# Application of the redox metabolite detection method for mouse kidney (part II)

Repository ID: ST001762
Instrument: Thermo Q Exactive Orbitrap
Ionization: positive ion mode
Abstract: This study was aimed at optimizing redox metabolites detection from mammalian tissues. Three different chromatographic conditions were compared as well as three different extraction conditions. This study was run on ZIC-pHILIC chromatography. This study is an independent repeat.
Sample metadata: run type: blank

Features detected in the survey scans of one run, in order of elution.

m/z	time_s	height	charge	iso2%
123.964	250	3.3e4	-	-
221.153	250	3.1e4	-	-
768.706	250	3.0e4	-	-
193.159	250	3.0e4	-	-
577.413	250	2.6e4	-	-
890.814	250	2.6e4	-	-
376.305	250	2.1e4	-	-
142.086	251	2.4e4	-	-
128.071	253	3.2e4	-	-
228.207	253	2.8e4	-	-
253.191	253	2.2e4	-	-
217.107	254	2.6e4	-	-
853.802	254	2.5e4	-	-
283.165	256	3.3e4	-	-
907.848	256	3.2e4	-	-
234.134	256	3.1e4	-	-
315.253	256	2.9e4	-	-
74.113	256	2.2e4	-	-
247.226	257	3.3e4	-	-
825.771	257	3.0e4	-	-
875.786	259	2.9e4	-	-
364.342	259	2.8e4	-	-
278.903	260	3.3e4	-	-
115.112	260	3.2e4	-	-
272.258	260	2.8e4	-	-
137.096	260	2.4e4	-	-
510.311	260	2.3e4	-	-
242.211	262	3.2e4	-	-
264.159	262	2.5e4	-	-
214.191	263	3.0e4	-	-
323.909	263	2.9e4	-	-
180.982	263	2.7e4	-	-
533.387	263	2.2e4	-	-
577.413	266	2.8e4	-	-
526.843	268	3.4e4	-	-
417.377	268	3.2e4	-	-
332.005	268	3.1e4	-	-
489.360	268	3.1e4	-	-
294.263	268	3.0e4	-	-
186.196	268	2.9e4	-	-
